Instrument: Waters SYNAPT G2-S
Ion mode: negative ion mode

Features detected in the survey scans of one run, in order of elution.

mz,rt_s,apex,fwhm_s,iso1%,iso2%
818.445,661,7.2e3,67,-,-
835.425,661,7.1e3,63,59,-
521.321,661,6.4e3,16,-,-
465.296,665,1.6e5,15,25,8
480.301,665,7.9e4,12,-,-
838.534,665,1.4e4,43,-,-
760.499,665,1.3e4,51,-,-
736.507,665,8.7e3,43,33,-
776.496,665,7.6e3,23,-,-
809.503,665,6.3e3,110,-,-
823.550,665,6.2e3,43,-,-
746.487,665,6.1e3,47,-,-
455.345,672,5.0e5,12,26,-
681.390,672,3.3e4,20,42,14
734.461,672,6.7e3,27,50,-
271.225,677,5.3e4,16,16,-
568.351,677,2.2e4,16,28,-
267.113,677,1.7e4,12,-,-
508.331,677,1.6e4,16,30,-
744.539,677,9.8e3,43,63,18
742.491,677,8.3e3,39,34,-
415.242,680,1.5e4,16,24,-
303.229,685,7.6e5,15,17,-
464.306,685,5.4e4,20,-,-
718.596,685,7.4e3,31,47,40
565.340,688,2.0e4,19,28,6
839.467,688,1.4e4,31,54,-
279.230,692,4.1e6,12,-,-
505.326,692,1.9e5,19,30,8
786.510,692,1.2e5,43,56,20
747.501,692,8.8e4,43,40,29
731.507,692,7.6e4,43,40,8
812.525,692,5.0e4,43,40,12
705.492,692,4.3e4,43,40,11
775.531,692,4.3e4,43,38,-
761.514,692,4.2e4,43,36,9
721.486,692,4.1e4,43,38,31
736.477,692,4.1e4,24,40,15
760.480,692,3.9e4,19,21,-
817.541,692,3.2e4,43,42,14
735.501,692,2.7e4,43,-,-
463.280,692,2.6e4,15,29,-
718.523,692,2.4e4,43,45,9
773.516,692,2.2e4,43,55,-
691.477,692,2.2e4,43,37,16
682.621,692,2.1e4,27,42,11
740.507,692,1.8e4,43,-,-
789.512,692,1.8e4,39,43,-
841.482,692,1.7e4,31,51,-
741.502,692,1.6e4,47,-,-
791.523,692,1.6e4,39,52,-
699.482,692,1.5e4,43,44,-
429.257,692,1.4e4,27,29,-
733.487,692,1.4e4,43,42,-
759.502,692,1.3e4,43,-,-
803.527,692,1.3e4,43,57,25
707.472,692,1.2e4,43,39,11
467.303,692,1.2e4,32,-,-
801.546,692,1.1e4,43,46,-
758.590,692,1.1e4,43,46,16
717.492,692,9.5e3,43,28,-
745.486,692,9.4e3,43,-,-
693.456,692,8.9e3,43,46,-
419.250,692,8.3e3,15,-,-
765.495,692,8.0e3,43,-,-
673.466,692,8.0e3,31,50,-
437.260,692,7.9e3,27,26,-
701.495,692,7.6e3,47,42,-
777.508,692,7.2e3,51,53,-
725.496,692,7.1e3,39,46,-
719.471,692,6.7e3,43,47,-
511.297,692,6.1e3,32,26,-
451.444,692,6.0e3,15,26,-
466.321,696,1.8e4,12,-,-
457.280,712,1.1e4,15,29,-
255.231,719,1.0e6,15,14,-
299.255,719,4.1e4,19,-,-
694.621,719,2.0e4,15,43,13
117.928,719,1.4e4,27,-,-
467.309,719,7.9e3,46,-,-
397.326,719,7.3e3,23,-,-
740.624,719,6.0e3,15,52,-
281.246,723,6.2e5,11,-,-
116.928,723,1.6e5,27,-,-
331.260,723,5.4e4,11,22,-
767.513,731,1.0e4,23,52,-
748.476,731,9.5e3,35,41,-
573.441,731,9.2e3,23,37,-
730.596,731,7.8e3,27,48,58
736.476,735,6.1e4,16,39,10
760.476,735,4.7e4,19,42,-
762.491,735,4.3e4,19,41,11
836.399,735,1.2e4,58,56,-
774.492,735,7.9e3,27,48,-
601.401,739,9.4e3,15,42,-
269.246,739,8.2e3,15,-,-
283.261,766,3.0e5,15,15,-
116.928,766,1.5e5,15,-,-
383.184,766,5.0e4,15,-,-
117.928,766,1.3e4,15,-,-
731.508,766,1.3e4,15,43,-
747.501,766,1.2e4,15,-,-
708.637,766,9.8e3,15,46,15
761.517,766,7.6e3,15,-,-
790.520,766,7.1e3,15,75,27
775.532,766,7.0e3,15,-,-
787.529,766,7.0e3,34,35,12
160.935,766,6.6e3,15,-,-
817.542,766,6.3e3,15,52,-
100.933,766,6.2e3,95,-,-
135.970,799,8.9e3,23,-,-
265.145,803,3.6e5,11,-,-
141.923,803,1.6e5,11,-,-
279.160,803,5.5e4,16,-,-
293.176,803,4.2e4,16,-,-
168.988,803,2.3e4,11,-,-
810.511,803,1.6e4,23,50,-
142.924,803,1.5e4,11,-,-
307.191,803,1.2e4,16,-,-
745.615,803,8.5e3,16,60,-
116.928,807,1.5e5,16,9,2
134.894,807,4.6e4,12,-,-
835.515,807,4.3e4,16,53,17
786.510,807,2.9e4,16,46,-
812.526,807,1.3e4,16,40,12
834.509,807,1.3e4,16,-,-
833.500,807,1.2e4,16,-,-
524.269,807,1.2e4,16,33,-
199.850,807,1.2e4,16,-,-
500.269,807,1.0e4,16,30,-
275.166,807,6.8e3,16,-,-
682.621,811,9.1e3,16,46,8
274.882,814,6.3e3,15,12,-
248.958,822,9.4e4,16,4,-
316.944,822,8.2e4,16,4,2
112.985,822,7.3e4,19,2,-
384.929,822,6.0e4,16,5,2
452.915,822,5.4e4,16,8,3
520.901,822,4.7e4,16,7,-
588.886,822,4.4e4,16,8,-
180.972,822,2.8e4,19,-,-
656.872,822,2.3e4,16,-,-
724.857,822,1.6e4,16,-,-
792.842,822,1.5e4,16,-,-
604.860,822,6.6e3,16,-,-
672.845,822,5.9e3,16,-,-
378.913,826,7.7e3,27,7,-
242.941,830,8.7e3,42,5,-
174.955,841,4.5e4,27,3,1
304.910,841,2.0e4,15,6,-
322.883,841,1.2e4,15,-,-
130.966,841,9.8e3,34,-,-
340.831,868,8.4e3,30,13,21
